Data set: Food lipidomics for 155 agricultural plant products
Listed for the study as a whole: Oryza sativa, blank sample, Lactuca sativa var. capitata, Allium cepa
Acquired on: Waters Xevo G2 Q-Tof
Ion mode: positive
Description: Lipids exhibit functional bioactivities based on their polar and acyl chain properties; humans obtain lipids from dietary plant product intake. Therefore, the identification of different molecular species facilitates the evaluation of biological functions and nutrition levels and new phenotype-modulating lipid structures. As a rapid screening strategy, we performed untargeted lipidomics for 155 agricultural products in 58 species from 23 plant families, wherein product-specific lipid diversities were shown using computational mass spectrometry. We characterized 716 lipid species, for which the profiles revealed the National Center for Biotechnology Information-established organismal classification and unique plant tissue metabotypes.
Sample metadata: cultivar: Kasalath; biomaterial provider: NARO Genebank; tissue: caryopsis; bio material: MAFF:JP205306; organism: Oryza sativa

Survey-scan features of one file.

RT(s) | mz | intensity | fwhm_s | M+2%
841 | 201.117 | 9.6e2 | 2 | -
841 | 215.128 | 7.5e2 | 5 | -
841 | 239.162 | 7.2e2 | 2 | -
841 | 271.157 | 5.9e2 | 2 | -
841 | 171.147 | 1.2e3 | 3 | -
841 | 267.151 | 8.4e2 | 2 | -
841 | 269.136 | 8.1e2 | 8 | -
841 | 139.076 | 5.9e2 | 3 | -
841 | 260.151 | 1.4e3 | 4 | -
841 | 213.147 | 8.5e2 | 4 | -
842 | 115.077 | 9.3e2 | 10 | -
842 | 251.129 | 7.6e2 | 3 | -
842 | 215.131 | 6.0e2 | 3 | -
842 | 255.157 | 1.1e3 | 1 | -
842 | 276.145 | 6.3e2 | 2 | -
842 | 279.160 | 6.3e2 | 2 | -
842 | 187.099 | 6.1e2 | 3 | -
842 | 157.088 | 9.9e2 | 5 | -
842 | 318.193 | 6.4e2 | 2 | -
842 | 193.144 | 5.9e2 | 4 | -
842 | 271.152 | 1.1e3 | 8 | -
842 | 262.166 | 1.0e3 | 3 | -
842 | 246.170 | 9.3e2 | 11 | -
843 | 197.155 | 9.0e2 | 1 | -
843 | 137.094 | 6.0e2 | 2 | -
843 | 260.149 | 1.3e3 | 6 | -
843 | 209.117 | 1.1e3 | 5 | -
843 | 288.180 | 8.5e2 | 4 | -
843 | 279.165 | 8.4e2 | 1 | -
843 | 283.113 | 7.2e2 | 2 | -
844 | 225.108 | 1.0e3 | 2 | -
844 | 145.982 | 8.5e2 | 4 | -
844 | 239.157 | 6.9e2 | 2 | -
844 | 195.141 | 6.3e2 | 5 | -
844 | 179.108 | 1.4e3 | 3 | -
844 | 197.118 | 1.2e3 | 6 | -
844 | 113.059 | 8.9e2 | 3 | -
844 | 213.149 | 8.7e2 | 7 | -
844 | 293.176 | 5.9e2 | 2 | -
844 | 111.085 | 8.9e2 | 2 | -
844 | 149.024 | 7.8e2 | 10 | -
844 | 391.286 | 7.3e2 | 4 | -
844 | 171.149 | 9.6e2 | 2 | -
844 | 182.191 | 7.4e2 | 1 | -
844 | 211.093 | 6.5e2 | 1 | -
845 | 255.161 | 1.7e3 | 5 | -
845 | 193.124 | 6.7e2 | 2 | -
845 | 137.097 | 6.3e2 | 5 | -
845 | 229.145 | 1.3e3 | 8 | -
845 | 255.194 | 6.2e2 | 4 | -
845 | 223.131 | 7.4e2 | 2 | -
845 | 141.089 | 6.3e2 | 2 | -
845 | 267.158 | 1.0e3 | 2 | -
845 | 239.129 | 9.4e2 | 2 | -
845 | 171.102 | 9.0e2 | 3 | -
846 | 185.117 | 1.0e3 | 3 | -
846 | 185.079 | 9.2e2 | 2 | -
846 | 187.096 | 8.8e2 | 2 | -
846 | 228.195 | 1.5e3 | 8 | -
846 | 279.154 | 1.1e3 | 4 | -
846 | 119.089 | 1.0e3 | 5 | -
846 | 155.975 | 7.2e2 | 3 | -
847 | 201.111 | 1.3e3 | 3 | -
847 | 105.953 | 6.3e2 | 2 | -
847 | 117.090 | 6.1e2 | 3 | -
847 | 195.131 | 9.8e2 | 3 | -
847 | 283.153 | 6.0e2 | 2 | -
847 | 170.128 | 1.4e3 | 6 | -
847 | 153.092 | 8.7e2 | 18 | -
847 | 181.122 | 9.7e2 | 2 | -
847 | 157.084 | 9.3e2 | 1 | -
847 | 274.167 | 8.7e2 | 5 | -
847 | 288.184 | 8.6e2 | 3 | -
847 | 318.191 | 7.1e2 | 5 | -
848 | 229.140 | 9.3e2 | 2 | -
848 | 297.166 | 5.9e2 | 2 | -
848 | 244.151 | 8.6e2 | 2 | -
848 | 269.178 | 7.4e2 | 1 | -
848 | 269.142 | 6.7e2 | 5 | -
848 | 223.134 | 8.0e2 | 3 | -
848 | 199.097 | 7.6e2 | 3 | -
848 | 218.138 | 6.7e2 | 2 | -
848 | 187.093 | 6.4e2 | 2 | -
849 | 209.118 | 7.3e2 | 5 | -
849 | 185.121 | 7.3e2 | 4 | -
849 | 391.277 | 6.1e2 | 3 | -
849 | 229.112 | 6.0e2 | 3 | -
849 | 209.113 | 8.1e2 | 2 | -
849 | 167.107 | 1.2e3 | 13 | -
849 | 195.139 | 7.9e2 | 4 | -
849 | 185.082 | 7.6e2 | 2 | -
849 | 181.119 | 6.4e2 | 2 | -
850 | 185.073 | 1.1e3 | 2 | -
850 | 171.149 | 9.9e2 | 4 | -
850 | 255.157 | 8.3e2 | 3 | -
850 | 274.168 | 6.9e2 | 6 | -
850 | 185.113 | 1.3e3 | 3 | -
850 | 255.160 | 1.2e3 | 2 | -
850 | 318.189 | 6.3e2 | 1 | -
850 | 181.083 | 6.2e2 | 3 | -
851 | 139.046 | 1.1e3 | 2 | -
851 | 197.118 | 1.0e3 | 5 | -
851 | 225.115 | 7.0e2 | 3 | -
851 | 283.153 | 6.1e2 | 1 | -
851 | 262.164 | 1.4e3 | 1 | -
851 | 245.139 | 9.8e2 | 6 | -
851 | 139.076 | 7.5e2 | 8 | -
851 | 193.124 | 6.3e2 | 5 | -
851 | 179.107 | 5.9e2 | 2 | -
851 | 225.110 | 1.1e3 | 3 | -
851 | 244.154 | 9.2e2 | 11 | -
851 | 137.096 | 6.8e2 | 6 | -
851 | 276.178 | 6.7e2 | 3 | -
851 | 229.107 | 6.1e2 | 7 | -
852 | 251.187 | 1.1e3 | 5 | -
852 | 279.160 | 9.3e2 | 6 | -
852 | 111.080 | 8.7e2 | 6 | -
852 | 151.095 | 8.3e2 | 2 | -
852 | 211.098 | 7.9e2 | 8 | -
852 | 269.237 | 7.4e2 | 2 | -
852 | 225.149 | 6.9e2 | 3 | -
852 | 297.175 | 7.0e2 | 2 | -
852 | 269.140 | 6.6e2 | 2 | -
852 | 241.142 | 9.4e2 | 5 | -
852 | 269.125 | 6.7e2 | 1 | -
852 | 267.121 | 6.3e2 | 4 | -
852 | 213.152 | 6.2e2 | 4 | -
852 | 302.194 | 5.9e2 | 6 | -
853 | 170.126 | 1.7e3 | 2 | -
853 | 121.100 | 1.0e3 | 2 | -
853 | 187.100 | 6.4e2 | 2 | -
853 | 223.131 | 8.1e2 | 4 | -
853 | 229.141 | 1.5e3 | 3 | -
853 | 188.962 | 1.1e3 | 4 | -
853 | 141.093 | 1.1e3 | 4 | -
853 | 227.205 | 8.2e2 | 3 | -
853 | 391.276 | 8.0e2 | 2 | -
853 | 271.160 | 7.5e2 | 3 | -
853 | 193.139 | 6.8e2 | 4 | -
853 | 253.142 | 8.5e2 | 4 | -
853 | 258.120 | 8.2e2 | 2 | -
853 | 269.176 | 6.6e2 | 2 | -
853 | 228.130 | 6.3e2 | 2 | -
853 | 217.107 | 6.2e2 | 3 | -
854 | 243.122 | 8.2e2 | 3 | -
854 | 105.954 | 8.0e2 | 1 | -
854 | 271.180 | 6.5e2 | 4 | -
854 | 229.111 | 6.5e2 | 1 | -
854 | 195.107 | 7.0e2 | 2 | -
854 | 271.148 | 6.5e2 | 2 | -
854 | 274.163 | 9.7e2 | 4 | -
854 | 199.104 | 8.7e2 | 1 | -
854 | 111.083 | 8.3e2 | 4 | -
854 | 115.076 | 7.1e2 | 17 | -
854 | 187.093 | 7.0e2 | 1 | -
854 | 211.090 | 6.3e2 | 3 | -
854 | 171.147 | 8.9e2 | 2 | -
854 | 246.175 | 6.2e2 | 2 | -
854 | 193.121 | 6.0e2 | 3 | -
855 | 139.051 | 1.1e3 | 12 | -
855 | 245.143 | 9.1e2 | 5 | -
855 | 260.150 | 1.3e3 | 7 | -
855 | 209.119 | 1.1e3 | 4 | -
855 | 251.190 | 8.8e2 | 2 | -
855 | 230.140 | 6.9e2 | 1 | -
855 | 267.125 | 6.6e2 | 2 | -
855 | 157.082 | 8.9e2 | 2 | -
855 | 255.125 | 8.0e2 | 4 | -
856 | 269.247 | 6.5e2 | 3 | -
856 | 245.132 | 6.4e2 | 2 | -
856 | 267.155 | 1.1e3 | 4 | -
856 | 139.076 | 7.8e2 | 4 | -
856 | 199.098 | 6.3e2 | 3 | -
856 | 115.072 | 6.2e2 | 3 | -
857 | 153.094 | 7.9e2 | 3 | -
857 | 187.101 | 6.5e2 | 3 | -
857 | 188.958 | 1.6e3 | 13 | -
857 | 155.105 | 1.1e3 | 2 | -
857 | 195.137 | 6.5e2 | 2 | -
858 | 279.156 | 1.2e3 | 1 | -
858 | 197.118 | 9.5e2 | 6 | -
858 | 211.098 | 8.2e2 | 6 | -
858 | 255.154 | 1.4e3 | 1 | -
858 | 139.046 | 7.4e2 | 2 | -
858 | 179.110 | 6.1e2 | 11 | -
858 | 251.129 | 6.0e2 | 9 | -
858 | 269.139 | 1.6e3 | 2 | -
858 | 225.113 | 1.1e3 | 6 | -
858 | 274.169 | 9.5e2 | 2 | -
858 | 246.169 | 9.4e2 | 4 | -
858 | 276.146 | 6.4e2 | 5 | -
858 | 253.179 | 6.4e2 | 4 | -
858 | 239.165 | 5.9e2 | 7 | -
859 | 185.119 | 9.8e2 | 8 | -
859 | 267.121 | 8.3e2 | 2 | -
859 | 237.146 | 7.3e2 | 2 | -
859 | 195.102 | 7.1e2 | 4 | -
859 | 151.099 | 7.7e2 | 2 | -
859 | 130.159 | 8.8e2 | 1 | -
859 | 227.200 | 8.5e2 | 3 | -
859 | 105.955 | 6.7e2 | 2 | -
860 | 255.162 | 1.3e3 | 2 | -
860 | 255.198 | 9.3e2 | 2 | -
860 | 244.156 | 7.8e2 | 3 | -
860 | 251.187 | 6.3e2 | 4 | -
860 | 225.148 | 7.3e2 | 1 | -
860 | 257.139 | 6.8e2 | 3 | -
860 | 255.115 | 6.1e2 | 3 | -
860 | 281.139 | 5.9e2 | 2 | -
860 | 287.149 | 8.6e2 | 1 | -
860 | 195.130 | 8.0e2 | 3 | -
861 | 274.164 | 1.2e3 | 3 | -
861 | 167.107 | 9.7e2 | 8 | -
861 | 171.149 | 1.2e3 | 14 | -
861 | 201.110 | 7.5e2 | 3 | -
861 | 272.145 | 7.2e2 | 1 | -
862 | 213.113 | 1.2e3 | 5 | -
862 | 225.111 | 9.2e2 | 2 | -
862 | 255.124 | 8.5e2 | 1 | -
862 | 211.136 | 1.7e3 | 2 | -
862 | 255.158 | 9.4e2 | 3 | -
862 | 243.123 | 6.8e2 | 2 | -
862 | 111.080 | 6.5e2 | 2 | -
862 | 262.166 | 9.5e2 | 4 | -
862 | 169.124 | 7.1e2 | 3 | -
862 | 207.138 | 6.3e2 | 1 | -
863 | 129.103 | 8.3e2 | 12 | -
863 | 225.106 | 7.2e2 | 3 | -
863 | 251.183 | 6.9e2 | 4 | -
863 | 115.076 | 1.1e3 | 6 | -
863 | 201.116 | 9.8e2 | 3 | -
863 | 271.159 | 9.7e2 | 2 | -
863 | 123.115 | 8.9e2 | 1 | -
863 | 241.147 | 8.3e2 | 2 | -
863 | 153.125 | 7.8e2 | 2 | -
863 | 269.134 | 1.4e3 | 1 | -
863 | 129.096 | 1.0e3 | 1 | -
863 | 391.281 | 7.1e2 | 6 | -
864 | 228.197 | 1.3e3 | 14 | -
864 | 253.144 | 1.1e3 | 5 | -
864 | 239.137 | 6.2e2 | 3 | -
864 | 213.115 | 1.0e3 | 2 | -
864 | 246.172 | 8.0e2 | 2 | -
864 | 218.141 | 6.6e2 | 2 | -
865 | 267.158 | 1.0e3 | 2 | -
865 | 205.090 | 8.7e2 | 3 | -
865 | 118.071 | 5.9e2 | 2 | -
865 | 215.165 | 9.0e2 | 1 | -
865 | 255.121 | 7.9e2 | 3 | -
866 | 217.107 | 1.2e3 | 1 | -
866 | 185.118 | 9.6e2 | 6 | -
866 | 195.139 | 1.1e3 | 2 | -
866 | 246.169 | 8.5e2 | 2 | -
866 | 199.099 | 6.0e2 | 4 | -
866 | 139.049 | 9.0e2 | 4 | -
866 | 181.121 | 8.0e2 | 1 | -
866 | 155.073 | 6.7e2 | 3 | -
866 | 251.186 | 1.1e3 | 3 | -
866 | 255.153 | 7.9e2 | 2 | -
867 | 243.130 | 7.9e2 | 1 | -
867 | 229.109 | 7.0e2 | 1 | -
867 | 269.248 | 6.8e2 | 4 | -
867 | 201.122 | 6.8e2 | 2 | -
867 | 239.120 | 6.7e2 | 2 | -
867 | 129.105 | 6.5e2 | 4 | -
867 | 267.122 | 6.3e2 | 2 | -
867 | 257.141 | 6.0e2 | 2 | -
867 | 302.194 | 7.1e2 | 4 | -
868 | 197.117 | 7.9e2 | 2 | -
868 | 245.139 | 1.1e3 | 6 | -
868 | 232.159 | 8.5e2 | 1 | -
868 | 227.201 | 6.2e2 | 5 | -
868 | 199.172 | 6.0e2 | 3 | -
869 | 269.136 | 1.0e3 | 2 | -
869 | 187.097 | 6.9e2 | 2 | -
